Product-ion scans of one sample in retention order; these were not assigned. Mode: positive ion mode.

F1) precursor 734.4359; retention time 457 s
         #         mz     I(rel)
--------------------------------
         1   137.0798          4
         2   152.1132          4
         3   161.0170          5
         4   168.0911          5
         5   215.1016          5
         6   222.0460          4
         7   229.0645          5
         8   242.1892          5
         9   304.1309          5
        10   320.3040          4
        11   321.1656          5
        12   321.2387         20
        13   322.2411          8
        14   322.3454          4
        15   323.2018          5
        16   324.2005          4
        17   325.1182          4
        18   340.1760          4
        19   353.2877          8
        20   374.2626         16
        21   375.2738          8
        22   386.2794          5
        23   387.1793          4
        24   388.2330          4
        25   434.2860        100
        26   435.2869         20
        27   435.3531          4
        28   436.2994          8
        29   447.2938          5
        30   452.1246          4
        31   474.2688          5
        32   502.8051          6
        33   529.7544          6
        34   607.8480          5
        35   636.2289          4
        36   696.2820          4

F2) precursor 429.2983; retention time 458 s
         #         mz     I(rel)
--------------------------------
         1   117.0675         21
         2   138.0247         20
         3   145.1019         18
         4   159.0838         18
         5   163.0403         18
         6   167.0839         20
         7   182.0453         19
         8   184.0722         19
         9   226.9457         19
        10   306.1394         18
        11   313.2009         20
        12   316.1928         29
        13   321.2298         19
        14   322.2509         18
        15   334.2099         22
        16   352.2868         86
        17   362.1511         18
        18   362.2009         23
        19   371.2571        100
        20   372.2607         31
        21   374.2661         54
        22   375.2743         22
        23   380.2110         37
        24   380.2608         31
        25   380.7639         52
        26   390.4507         18
        27   391.7631         24
        28   398.2083         23
        29   401.2655         79
        30   401.3127         24
        31   401.7616         36
        32   410.2754         19
        33   410.7697         19
        34   427.2228         20
        35   429.2944         42

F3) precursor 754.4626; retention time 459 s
         #         mz     I(rel)
--------------------------------
         1   144.0974          2
         2   217.1552          2
         3   327.9479          2
         4   374.2661         11
         5   375.2692          7
         6   434.2873        100
         7   434.4989          2
         8   435.2904         30
         9   436.2947          3
        10   602.2697          2

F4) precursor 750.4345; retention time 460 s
         #         mz     I(rel)
--------------------------------
         1   136.0755          4
         2   144.0998          4
         3   158.9687          4
         4   159.1168          5
         5   171.0760          3
         6   185.1133          4
         7   256.1157          4
         8   299.1555          4
         9   305.0653          4
        10   323.2559          3
        11   325.2693          6
        12   331.2267          3
        13   339.3440          4
        14   342.0284          5
        15   342.2197          4
        16   352.2798          3
        17   353.2679          4
        18   359.2650          4
        19   374.2653         23
        20   375.2766          9
        21   389.1317          4
        22   405.1167          4
        23   427.2430          4
        24   434.2866        100
        25   434.3545          4
        26   435.2884         14
        27   436.3031          6
        28   438.2101          4
        29   515.2165          4
        30   528.2541          4
        31   532.8505          4
        32   642.1701          4
        33   697.3594          4
        34   731.5349          4
        35   747.0764          4
        36   747.4081          4

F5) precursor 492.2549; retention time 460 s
         #         mz     I(rel)
--------------------------------
         1   109.0970          7
         2   152.0421          6
         3   158.9912          6
         4   173.0776         18
         5   177.0762          7
         6   195.1751          7
         7   217.0231          5
         8   235.0228          5
         9   239.1645          5
        10   244.1003          5
        11   267.1530          7
        12   271.1382          6
        13   272.1317          5
        14   288.9785          8
        15   309.2038          6
        16   314.1598          6
        17   314.2177          6
        18   325.1722          6
        19   332.2187          6
        20   333.2171          6
        21   349.1365          5
        22   351.2587          6
        23   359.3288          8
        24   392.2342          6
        25   404.2368          7
        26   405.2580          8
        27   406.1783          7
        28   413.3192          6
        29   432.2726        100
        30   433.2712         20
        31   434.2911         14
        32   454.2764          5
        33   473.7709          8
        34   479.8050          6
        35   490.1923         13
        36   490.3475          6

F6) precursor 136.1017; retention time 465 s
         #         mz     I(rel)
--------------------------------
         1    97.9552         22
         2   108.0812         18
         3   115.9627         22
         4   116.1139         18
         5   117.9325         17
         6   117.9584         23
         7   118.0643         22
         8   120.0839         66
         9   121.0879        100
        10   122.0086         18
        11   122.0934         26
        12   134.0915         19

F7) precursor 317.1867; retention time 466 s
         #         mz     I(rel)
--------------------------------
         1    73.9709          6
         2    93.0674          7
         3    95.0878          5
         4    97.0652          7
         5   107.0865          5
         6   109.0638          6
         7   109.0970          6
         8   111.0403          5
         9   111.0801          7
        10   111.9836          5
        11   119.0804          5
        12   122.0990          7
        13   123.1130          6
        14   125.0589          6
        15   131.0881          5
        16   135.0539          9
        17   144.0950          6
        18   153.0503         11
        19   154.0629          7
        20   155.0647         10
        21   161.0939          5
        22   165.0894          6
        23   168.1093          8
        24   176.1298          6
        25   203.1062          6
        26   207.1066          8
        27   208.1013          6
        28   209.1329          6
        29   237.1277          6
        30   245.2269          7
        31   247.1498          6
        32   249.1368          6
        33   278.2474          6
        34   315.1521          7
        35   315.2256        100
        36   315.2999          7

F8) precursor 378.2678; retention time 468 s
         #         mz     I(rel)
--------------------------------
         1   123.1153         82
         2   130.0062         73
         3   158.9638         73
         4   168.0604         76
         5   239.1432         73
         6   293.1736         86
         7   311.1839         84
         8   318.1823         90
         9   326.6667        100
        10   331.8399        100
        11   333.2258         78
        12   334.1525         76
        13   335.1971         78
        14   336.3163         74
        15   339.1829         51
        16   359.3330         80
        17   376.2445         74

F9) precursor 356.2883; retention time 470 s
         #         mz     I(rel)
--------------------------------
         1   231.1019          2
         2   265.2503          3
         3   283.2655          3
         4   299.1976          2
         5   308.1448          3
         6   310.2747        100
         7   311.2776         22
         8   312.2776          2
         9   316.1430          2

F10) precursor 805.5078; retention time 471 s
         #         mz     I(rel)
--------------------------------
         1   121.0621          5
         2   165.0486          7
         3   171.1176          6
         4   177.1320          6
         5   210.0489          6
         6   275.1268          5
         7   293.1848         10
         8   294.1833          5
         9   311.1895          6
        10   313.1945          7
        11   315.8867          5
        12   356.1757          5
        13   378.2978         82
        14   378.3590          8
        15   379.2995         48
        16   392.1557          5
        17   408.2462          5
        18   419.3390          5
        19   447.0671          5
        20   450.2607        100
        21   451.2663         38
        22   452.2013          5
        23   452.2637         10
        24   452.3221          8
        25   454.3234          6
        26   466.2104          5
        27   476.0084          6
        28   487.3128          5
        29   488.3015          5
        30   490.1717          5
        31   525.2816          5
        32   547.3934         11
        33   563.2571          5
        34   591.3535          6
        35   801.5482          6
        36   802.9921          6

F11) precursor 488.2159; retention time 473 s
         #         mz     I(rel)
--------------------------------
         1    93.0676         24
         2   110.0678         33
         3   144.1478         34
         4   155.0750         29
         5   166.0857         27
         6   173.0806         25
         7   180.0198         28
         8   182.9840         25
         9   187.1466         25
        10   190.1223         32
        11   192.1026         25
        12   201.9345         25
        13   203.1463         24
        14   215.0848         26
        15   225.1675         27
        16   239.1898         26
        17   313.1621         24
        18   334.2076         31
        19   349.2118         25
        20   350.2164         27
        21   353.2723         36
        22   354.8259         32
        23   382.2908         38
        24   413.4086         28
        25   420.6568         26
        26   426.2903         27
        27   431.7669         29
        28   437.2619         27
        29   440.3626         24
        30   444.2665         25
        31   447.3162         25
        32   450.2530         28
        33   450.7902         25
        34   485.2822         48
        35   485.3568         25
        36   486.2790        100

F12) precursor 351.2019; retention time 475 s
         #         mz     I(rel)
--------------------------------
         1   109.0639         12
         2   118.0882         15
         3   138.1489         12
         4   169.1688         20
         5   177.1321         13
         6   187.1110         12
         7   192.0858         12
         8   214.1082         16
         9   223.0971         16
        10   235.2183         18
        11   256.9858         11
        12   264.1441         12
        13   267.1663         13
        14   276.1786         12
        15   283.1977         17
        16   294.1664         11
        17   296.1010         14
        18   302.2088         13
        19   305.8409         18
        20   310.1494         17
        21   311.1493         14
        22   313.1949         16
        23   316.1982         16
        24   322.1803         15
        25   322.2552         15
        26   325.6607         17
        27   328.1607         11
        28   331.2929         17
        29   349.2054        100
        30   349.2675         39

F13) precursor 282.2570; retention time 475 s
         #         mz     I(rel)
--------------------------------
         1    95.0884         34
         2    97.0986         25
         3   100.1133         28
         4   107.0927         29
         5   110.1050         26
         6   114.0921         56
         7   121.1006         44
         8   123.1176         31
         9   123.1396         25
        10   125.0968         43
        11   128.1054         52
        12   129.0994         32
        13   135.1139         31
        14   139.1140         52
        15   142.1233         51
        16   149.1322         37
        17   153.1321         36
        18   153.1680         25
        19   156.1469         27
        20   163.1627         28
        21   167.1397         27
        22   170.1540         26
        23   177.1628         32
        24   181.1878         25
        25   189.1688         27
        26   191.1769         32
        27   195.1726         26
        28   209.1925         39
        29   212.2026         27
        30   224.2367         26
        31   240.2346         32
        32   247.2433         99
        33   248.2480         53
        34   260.1690         32
        35   264.2379         27
        36   265.2512        100

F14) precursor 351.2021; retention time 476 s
         #         mz     I(rel)
--------------------------------
         1   107.0823         44
         2   123.0445         31
         3   127.1028         25
         4   134.1121         40
         5   156.0695         26
         6   160.1321         32
         7   169.0908         25
         8   178.0969         42
         9   182.9377         29
        10   186.1349         42
        11   218.1721         30
        12   223.0977         41
        13   234.1268         62
        14   235.1996         28
        15   281.9598         31
        16   303.2676         29
        17   304.1739         32
        18   312.0895         30
        19   313.2856         26
        20   333.2216         30
        21   333.2761         31
        22   349.0880         27
        23   349.1829        100
        24   349.2708         83

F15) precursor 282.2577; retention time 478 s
         #         mz     I(rel)
--------------------------------
         1    46.9675          7
         2    97.1000         21
         3   109.1011         29
         4   111.0790          7
         5   111.1151          9
         6   114.0941         11
         7   128.1078         14
         8   135.1155         28
         9   139.1102         10
        10   142.1213         23
        11   149.1302         21
        12   150.1345         16
        13   151.1454         12
        14   153.1266         21
        15   156.1388         13
        16   163.1477         12
        17   165.1599         11
        18   167.1819          7
        19   169.1544         11
        20   170.1562         12
        21   171.1615         12
        22   177.1668         18
        23   182.0641          8
        24   191.1812         12
        25   198.1858         16
        26   212.1998         14
        27   224.2123          7
        28   240.2310         16
        29   243.2304          7
        30   244.1715          7
        31   247.2426         67
        32   248.2479         16
        33   249.2445          8
        34   265.2517        100
        35   266.2575         25
        36   267.2517         10

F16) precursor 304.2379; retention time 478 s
         #         mz     I(rel)
--------------------------------
         1   110.8578         79
         2   148.0453         71
         3   149.0176        100
         4   160.0363         85
         5   172.0998         77
         6   201.1485        100
         7   202.8706         75
         8   221.1603         90
         9   235.8712         67
        10   255.8765         77
        11   272.1445         85
        12   296.1687         79
        13   301.2508         81
        14   302.1769         79

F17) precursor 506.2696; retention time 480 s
         #         mz     I(rel)
--------------------------------
         1   189.1391          4
         2   300.2262          6
         3   329.2350          4
         4   346.2339         14
         5   371.1723          6
         6   373.2065          5
         7   395.4517          4
         8   418.2532          8
         9   419.2614          9
        10   424.2983          5
        11   446.2297          4
        12   446.2877        100
        13   447.2913         31
        14   448.2926          5
        15   464.2357          4
        16   467.3461          5
        17   483.2317          5
        18   488.3051          5
        19   491.3477          4
        20   503.2622          5
        21   503.3170          6

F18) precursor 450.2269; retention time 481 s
         #         mz     I(rel)
--------------------------------
         1    95.0877          6
         2   125.0988          9
         3   146.9822          7
         4   158.0804          7
         5   177.1291          7
         6   178.0916          7
         7   180.0644          6
         8   209.1873          7
         9   215.1395          6
        10   239.1531          7
        11   288.9174          7
        12   295.1049          7
        13   312.0227          6
        14   323.1624          7
        15   326.2060          6
        16   327.7674          7
        17   339.6661          7
        18   341.2556          6
        19   346.2390          6
        20   350.7366          6
        21   375.2695          7
        22   388.2423         14
        23   388.2745          7
        24   389.2591          6
        25   403.3161          7
        26   409.2761          8
        27   411.1450          6
        28   411.2217          7
        29   447.2742          8
        30   448.2642        100
        31   448.3325          8
        32   448.3797          8

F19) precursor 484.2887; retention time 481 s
         #         mz     I(rel)
--------------------------------
         1   109.1031          7
         2   135.1138          7
         3   135.1462          8
         4   161.1306          6
         5   187.0725          6
         6   191.0794          7
         7   191.1793          7
         8   207.1035          7
         9   209.1886          7
        10   216.1272         10
        11   217.1275          9
        12   226.2487          6
        13   243.1002          7
        14   255.2882          9
        15   271.1216          6
        16   278.2498          8
        17   284.2595          6
        18   306.2357          7
        19   334.1956          6
        20   351.1876          6
        21   372.9376          6
        22   378.3049          6
        23   405.2403          8
        24   407.2623          8
        25   418.1644          6
        26   424.3059        100
        27   425.3054         18
        28   426.3109          6
        29   427.3287          8
        30   439.3222          7
        31   441.2968          6
        32   465.2565          7
        33   467.3401          6
        34   481.2046          6
        35   482.2848         12
        36   482.5291          7

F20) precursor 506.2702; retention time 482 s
         #         mz     I(rel)
--------------------------------
         1   214.1051          3
         2   216.1195          3
         3   346.2389          3
         4   347.2438          2
         5   407.2619          2
         6   418.2543         10
         7   424.3058          3
         8   446.2885        100
         9   447.2895         24

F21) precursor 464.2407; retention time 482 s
         #         mz     I(rel)
--------------------------------
         1   109.0617         46
         2   109.0991         53
         3   119.0869         70
         4   135.1025         54
         5   147.1151         63
         6   149.0228         71
         7   157.0630         58
         8   172.1367         66
         9   184.8860         49
        10   198.0626         54
        11   201.0869         54
        12   207.1410         50
        13   210.9842         74
        14   235.1724         51
        15   236.1314         47
        16   242.8463         54
        17   246.0877         71
        18   270.9878         49
        19   285.2335         54
        20   291.1643         59
        21   314.0895         57
        22   327.9192         59
        23   337.1632        100
        24   348.2489         47
        25   373.3032         58
        26   375.1891         51
        27   379.1341         54
        28   412.2962         51
        29   443.9848         46
        30   445.3315         88
        31   447.1513         61
        32   447.3028         66
        33   462.2794         51

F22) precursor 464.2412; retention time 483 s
         #         mz     I(rel)
--------------------------------
         1   102.0515         45
         2   141.9536         38
         3   147.1150         30
         4   154.1222         36
         5   159.1192         33
         6   178.8998         29
         7   183.1370         38
         8   188.0544         42
         9   202.1037         33
        10   211.2096         34
        11   219.1385         28
        12   224.0280         28
        13   242.2855        100
        14   263.2059        100
        15   269.0182         33
        16   275.1200         38
        17   287.1687         30
        18   289.0885         45
        19   322.1728         30
        20   345.6620         41
        21   362.2122         27
        22   381.2054         35
        23   383.2513         35
        24   403.3114         39
        25   415.2502         29
        26   419.1921         30
        27   421.1578         36
        28   462.2878         34

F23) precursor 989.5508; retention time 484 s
         #         mz     I(rel)
--------------------------------
         1   154.0827          3
         2   158.0194          3
         3   158.9636          3
         4   190.0533          3
         5   191.0117          3
         6   211.1286          3
         7   221.1547          3
         8   226.9528          5
         9   263.2489          3
        10   267.1205          3
        11   291.0522          3
        12   329.9288          3
        13   367.1780          3
        14   375.2545          3
        15   433.7484          3
        16   434.2458          3
        17   446.2994         10
        18   447.2887          5
        19   459.1362          3
        20   462.9682          4
        21   485.1848          4
        22   489.5990          3
        23   490.0085          3
        24   506.3071        100
        25   506.3799          5
        26   507.3110         37
        27   507.3919          3
        28   508.3094          5
        29   508.4019          3
        30   580.3546          3
        31   597.3822          3
        32   670.7084          3
        33   700.3571          3
        34   725.3808          3
        35   758.8517          3
        36   794.4900          3

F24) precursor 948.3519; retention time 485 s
         #         mz     I(rel)
--------------------------------
         1   153.0866         16
         2   184.0941         19
         3   317.2140         20
         4   343.1946         15
         5   349.2133         39
         6   365.0158         15
         7   372.8419         15
         8   430.9313         19
         9   434.2997         15
        10   439.1351         17
        11   466.5328         44
        12   477.0028         16
        13   506.3083        100
        14   507.3214         25
        15   519.2161         19
        16   537.2781         15
        17   545.2759         18
        18   573.2448         17
        19   578.1951         19
        20   622.4146         15
        21   641.3635         18
        22   644.8397         15
        23   666.2899         16
        24   719.8990         16
        25   747.3271         18
        26   748.3217         40
        27   778.2468         32
        28   847.3851         52
        29   848.3406         42
        30   849.3430         16
        31   886.4196         39
        32   891.4770         15
        33   900.3978         17
        34   916.3729         22
        35   918.4690         17
        36   930.4083         32

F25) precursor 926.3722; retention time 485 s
         #         mz     I(rel)
--------------------------------
         1   188.1082         13
         2   213.1861         13
         3   226.9588         15
         4   278.2441         13
         5   299.1355         14
         6   349.2163         16
         7   409.1880         14
         8   427.1318         14
         9   448.2937         21
        10   453.3103         13
        11   476.4858         14
        12   485.1717         14
        13   506.3113        100
        14   521.2080         21
        15   575.2051         20
        16   596.2644         13
        17   621.2983         14
        18   654.2964         13
        19   702.3488         17
        20   709.3206         17
        21   756.2715         17
        22   794.3362         20
        23   795.3546         13
        24   796.3284         18
        25   876.4058         13
        26   877.4171         15
        27   878.4005         13
        28   880.4949         20
        29   881.0056         15
        30   894.4282         24
        31   908.4338         16
        32   909.3569         16
        33   909.4324         26
        34   922.0087         41
        35   923.0189         40
        36   923.5952         18

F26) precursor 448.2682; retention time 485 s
         #         mz     I(rel)
--------------------------------
         1   107.0844         34
         2   131.0927         34
         3   156.1020         52
         4   165.1508         31
         5   199.1083         36
         6   214.2244         33
         7   221.1163         43
         8   242.9237         39
         9   243.9388         55
        10   278.8351         57
        11   281.2222         31
        12   283.2711         35
        13   321.2522         30
        14   322.1228         35
        15   338.2892         31
        16   346.2357         36
        17   350.9755         36
        18   361.1944         35
        19   365.2592         30
        20   366.3101         37
        21   378.2845         33
        22   388.2788        100
        23   389.2795         62
        24   390.2863         57
        25   391.1554         48
        26   403.3326         35
        27   415.3314         36
        28   419.3103         33
        29   445.2448         30
        30   446.0622         35
        31   446.2524         43

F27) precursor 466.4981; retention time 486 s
         #         mz     I(rel)
--------------------------------
         1   107.0824         48
         2   121.0993         56
         3   137.1335         48
         4   161.1358         68
         5   163.1092         55
         6   167.0379         54
         7   173.1378         44
         8   183.0617         44
         9   188.0427        100
        10   216.2004         67
        11   217.1932         48
        12   249.1619         49
        13   263.2102         50
        14   270.3101         45
        15   291.2151         48
        16   296.2137         45
        17   329.1523         45
        18   344.1952         46
        19   379.1417         65
        20   425.3550         33
        21   433.2721         50
        22   435.2704         50
        23   440.2155         55
        24   458.4374         55
        25   458.7399         58
        26   463.2737         35
        27   463.3072         50
        28   464.2782         81
        29   464.3167         46

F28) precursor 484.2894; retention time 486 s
         #         mz     I(rel)
--------------------------------
         1   109.1177          2
         2   111.0822          3
         3   133.0704          2
         4   208.1730          2
         5   209.1904          6
         6   210.1941          3
         7   216.1230         12
         8   218.1288          2
         9   227.1982          2
        10   278.2467          4
        11   306.2427          6
        12   378.2714          2
        13   424.3061        100
        14   425.3087         24
        15   426.3116          5
        16   427.3055          4
        17   442.3186          3
        18   481.2641          3
        19   482.5212          3

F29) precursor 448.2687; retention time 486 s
         #         mz     I(rel)
--------------------------------
         1    95.0916         39
         2   114.0606         42
         3   116.0709         42
         4   135.1602         41
         5   137.0984         38
         6   158.9579         34
         7   181.0938         34
         8   204.1139         36
         9   205.0815         34
        10   206.1627         37
        11   209.1530         34
        12   209.1872         32
        13   222.0313         34
        14   276.2662         38
        15   299.2620         33
        16   311.1975         30
        17   311.2993         35
        18   322.2441         41
        19   340.1652         33
        20   374.2581         22
        21   388.2827         94
        22   389.2781         33
        23   405.1765         37
        24   416.3089         34
        25   418.2556         40
        26   424.2828         39
        27   428.3413         50
        28   429.2560         47
        29   445.3311         41
        30   446.2437        100
        31   446.2938         36

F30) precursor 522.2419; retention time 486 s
         #         mz     I(rel)
--------------------------------
         1    87.0694         49
         2   105.0681         53
         3   120.0964         53
         4   154.0974         72
         5   212.1068         47
         6   233.1538         65
         7   244.1656         60
         8   271.1021         64
         9   284.8235         49
        10   288.9244         53
        11   313.2787         52
        12   316.2083         49
        13   397.1392         67
        14   447.0794         73
        15   458.3222         65
        16   463.2634         48
        17   481.3599        100
        18   489.2599         67
        19   498.5850         59
        20   504.3634         51
        21   519.3915         35
        22   520.3201         81
        23   520.3586         55

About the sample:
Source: Cyanobacteria
Acquired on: maXis
Preparation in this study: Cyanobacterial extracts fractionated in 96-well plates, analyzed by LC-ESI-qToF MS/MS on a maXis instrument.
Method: LC-ESI-qToF MS/MS, maXis
Data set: Cyanobacteria
